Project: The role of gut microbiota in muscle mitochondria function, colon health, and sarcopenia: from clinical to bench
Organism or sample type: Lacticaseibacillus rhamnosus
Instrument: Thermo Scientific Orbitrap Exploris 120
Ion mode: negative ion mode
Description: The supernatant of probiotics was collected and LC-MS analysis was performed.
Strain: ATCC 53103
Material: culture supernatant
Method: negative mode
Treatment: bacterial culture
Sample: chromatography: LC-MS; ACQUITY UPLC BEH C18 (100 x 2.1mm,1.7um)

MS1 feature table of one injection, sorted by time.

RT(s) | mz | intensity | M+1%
280 | 869.8 | 1.6e5 | -
280 | 466.7 | 1.5e5 | -
280 | 470.7 | 1.4e5 | -
280 | 165.0 | 1.1e5 | -
280 | 1044.0 | 9.7e4 | -
280 | 544.2 | 9.5e4 | -
280 | 256.2 | 9.1e4 | -
280 | 642.7 | 7.5e4 | -
280 | 102.0 | 7.0e4 | -
280 | 898.4 | 6.6e4 | -
280 | 801.7 | 3.3e5 | 32
280 | 351.6 | 2.6e5 | -
280 | 802.4 | 2.5e5 | -
280 | 963.5 | 2.5e5 | 57
280 | 194.0 | 1.7e5 | -
280 | 569.7 | 1.2e5 | -
280 | 698.6 | 1.1e5 | -
280 | 737.3 | 1.1e5 | 56
280 | 737.0 | 1.1e5 | -
280 | 815.3 | 1.0e5 | -
280 | 1098.0 | 1.0e5 | -
280 | 861.8 | 9.2e4 | -
280 | 731.7 | 8.2e4 | -
280 | 1048.3 | 7.0e4 | -
281 | 1051.5 | 4.9e5 | 64
281 | 1052.0 | 4.5e5 | -
281 | 578.7 | 4.0e5 | -
281 | 789.4 | 2.7e5 | 32
281 | 704.3 | 2.1e5 | 34
281 | 789.8 | 2.0e5 | -
281 | 1097.5 | 2.0e5 | 34
281 | 309.2 | 1.4e5 | -
281 | 855.7 | 1.3e5 | -
281 | 690.3 | 1.3e5 | -
281 | 856.4 | 1.3e5 | -
281 | 339.0 | 1.3e5 | -
281 | 1043.5 | 1.2e5 | -
281 | 992.5 | 1.1e5 | -
281 | 944.9 | 9.9e4 | -
281 | 725.4 | 9.2e4 | -
281 | 767.3 | 9.1e4 | -
281 | 600.2 | 8.0e4 | -
281 | 842.4 | 7.5e4 | -
281 | 992.1 | 6.8e4 | -
281 | 1000.0 | 5.0e4 | -
282 | 878.4 | 7.3e5 | 48
282 | 878.9 | 6.3e5 | -
282 | 704.6 | 3.7e5 | -
282 | 1056.9 | 2.7e5 | -
282 | 1057.4 | 2.2e5 | -
282 | 704.9 | 2.1e5 | -
282 | 579.2 | 1.9e5 | -
282 | 293.2 | 1.6e5 | -
282 | 1102.0 | 1.4e5 | -
282 | 776.3 | 1.2e5 | -
282 | 746.8 | 1.1e5 | -
282 | 1102.5 | 1.1e5 | -
282 | 297.2 | 1.0e5 | -
282 | 776.8 | 1.0e5 | -
282 | 727.3 | 9.1e4 | -
282 | 959.4 | 9.0e4 | -
282 | 352.1 | 7.7e4 | -
282 | 821.4 | 5.9e5 | 30
282 | 821.9 | 4.3e5 | -
282 | 746.4 | 2.1e5 | -
282 | 559.7 | 1.8e5 | -
282 | 730.9 | 1.5e5 | 46
282 | 855.3 | 1.3e5 | -
282 | 758.6 | 1.3e5 | -
282 | 851.4 | 9.8e4 | -
282 | 690.9 | 7.7e4 | -
282 | 930.4 | 7.3e4 | -
282 | 895.3 | 5.0e4 | -
282 | 157.0 | 4.6e4 | -
283 | 322.0 | 3.5e5 | -
283 | 1092.5 | 3.1e5 | -
283 | 471.7 | 1.4e5 | -
283 | 322.5 | 1.2e5 | -
283 | 758.3 | 1.2e5 | -
283 | 827.9 | 8.7e4 | -
283 | 605.3 | 7.8e4 | -
283 | 930.9 | 6.1e4 | -
283 | 216.0 | 5.7e4 | -
283 | 784.9 | 4.3e4 | -
284 | 618.7 | 2.4e5 | 26
284 | 711.9 | 1.2e5 | -
284 | 745.2 | 1.0e5 | -
284 | 144.1 | 7.6e4 | -
284 | 718.3 | 6.5e4 | -
284 | 591.3 | 6.0e4 | -
284 | 596.2 | 5.6e4 | -
284 | 728.4 | 4.1e4 | -
284 | 717.6 | 2.1e5 | -
284 | 119.0 | 1.8e5 | -
284 | 734.8 | 1.5e5 | -
284 | 794.3 | 1.4e5 | -
284 | 793.8 | 1.4e5 | -
284 | 622.3 | 8.4e4 | -
284 | 735.3 | 6.4e4 | -
284 | 198.9 | 6.3e4 | -
